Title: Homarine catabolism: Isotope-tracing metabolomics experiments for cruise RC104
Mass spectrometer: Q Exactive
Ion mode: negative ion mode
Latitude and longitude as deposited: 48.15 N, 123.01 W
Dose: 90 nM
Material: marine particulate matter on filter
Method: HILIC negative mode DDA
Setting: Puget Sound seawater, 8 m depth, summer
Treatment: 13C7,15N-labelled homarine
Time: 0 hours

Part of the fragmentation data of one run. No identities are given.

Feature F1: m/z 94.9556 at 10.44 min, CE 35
strong (>30%): 76.969

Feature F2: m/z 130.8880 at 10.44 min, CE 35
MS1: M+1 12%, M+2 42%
strong (>30%): 130.888

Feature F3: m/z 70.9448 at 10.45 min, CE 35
strong (>30%): 70.945
medium (5-30%): 51.959

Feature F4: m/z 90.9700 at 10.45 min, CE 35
strong (>30%): 90.970
medium (5-30%): 74.990 64.018 50.002
weak (<5%): 75.961 75.950

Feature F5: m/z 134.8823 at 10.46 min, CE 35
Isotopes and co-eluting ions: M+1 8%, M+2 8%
strong (>30%): 134.882
weak (<5%): 89.023 75.007 72.992

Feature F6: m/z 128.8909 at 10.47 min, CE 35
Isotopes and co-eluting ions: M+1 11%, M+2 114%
strong (>30%): 128.891

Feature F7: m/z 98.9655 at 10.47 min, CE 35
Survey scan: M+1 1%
strong (>30%): 77.936 61.063

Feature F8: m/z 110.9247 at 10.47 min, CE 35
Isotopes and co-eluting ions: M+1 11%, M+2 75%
strong (>30%): 110.925

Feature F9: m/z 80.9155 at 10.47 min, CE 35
strong (>30%): 80.916
weak (<5%): 81.045 80.964

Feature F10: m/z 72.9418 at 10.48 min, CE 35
strong (>30%): 72.942
medium (5-30%): 67.215 59.453 52.788

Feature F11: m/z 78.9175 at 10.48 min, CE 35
strong (>30%): 78.918

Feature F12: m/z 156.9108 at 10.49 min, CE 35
strong (>30%): 156.911 61.987
medium (5-30%): 93.053
weak (<5%): 130.040

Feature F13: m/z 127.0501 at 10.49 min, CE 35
strong (>30%): 127.050
medium (5-30%): 81.045
weak (<5%): 80.959 75.877

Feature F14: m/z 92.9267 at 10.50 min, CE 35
strong (>30%): 92.927
weak (<5%): 74.990 73.010 65.997 65.013 64.930

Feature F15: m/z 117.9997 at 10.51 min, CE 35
strong (>30%): 118.003 91.029 77.013 65.013 64.018
medium (5-30%): 86.978 81.034 74.032 63.964

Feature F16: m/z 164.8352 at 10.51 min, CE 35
strong (>30%): 164.835
medium (5-30%): 121.028
weak (<5%): 149.008 110.925 82.040 61.987

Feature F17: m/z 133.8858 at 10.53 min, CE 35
strong (>30%): 133.886
weak (<5%): 107.024 65.013

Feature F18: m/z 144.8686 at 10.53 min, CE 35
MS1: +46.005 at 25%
strong (>30%): 144.869
medium (5-30%): 118.040
weak (<5%): 114.015 107.070 104.045 103.050 103.011 101.060 89.914 83.049 77.013 63.948 58.948

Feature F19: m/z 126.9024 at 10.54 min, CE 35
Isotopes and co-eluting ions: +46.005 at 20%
strong (>30%): 126.902
medium (5-30%): 81.045
weak (<5%): 107.849 96.000 85.039 84.869 83.956

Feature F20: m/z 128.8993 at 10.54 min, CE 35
strong (>30%): 128.891

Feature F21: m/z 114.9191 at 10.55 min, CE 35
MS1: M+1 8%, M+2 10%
strong (>30%): 114.919
weak (<5%): 73.039 60.034

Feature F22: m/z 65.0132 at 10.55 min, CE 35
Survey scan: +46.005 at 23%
strong (>30%): 65.013
weak (<5%): 56.043

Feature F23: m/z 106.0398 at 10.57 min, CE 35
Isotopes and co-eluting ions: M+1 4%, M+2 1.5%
strong (>30%): 106.040
medium (5-30%): 65.013 64.018
weak (<5%): 98.949 77.022 65.066 63.017

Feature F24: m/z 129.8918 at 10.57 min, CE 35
strong (>30%): 129.892
weak (<5%): 65.013

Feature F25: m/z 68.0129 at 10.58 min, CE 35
strong (>30%): 68.013 50.002
weak (<5%): 65.997 51.602 51.427 50.998

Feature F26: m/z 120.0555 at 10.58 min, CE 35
strong (>30%): 120.056
medium (5-30%): 92.959 61.987
weak (<5%): 99.127 93.008 79.029 65.013 51.070

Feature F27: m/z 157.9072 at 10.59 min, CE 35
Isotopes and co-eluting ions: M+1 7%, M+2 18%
strong (>30%): 157.907 61.987

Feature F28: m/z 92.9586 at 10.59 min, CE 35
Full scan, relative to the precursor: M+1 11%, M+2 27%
strong (>30%): 92.959
medium (5-30%): 65.997 65.013
weak (<5%): 73.010 59.949

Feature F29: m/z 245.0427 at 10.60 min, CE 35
strong (>30%): 245.043 171.006 152.995 78.958
medium (5-30%): 148.862 132.885 128.891
weak (<5%): 186.882 146.866 130.888 96.968

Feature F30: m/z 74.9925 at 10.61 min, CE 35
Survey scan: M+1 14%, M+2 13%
strong (>30%): 74.993
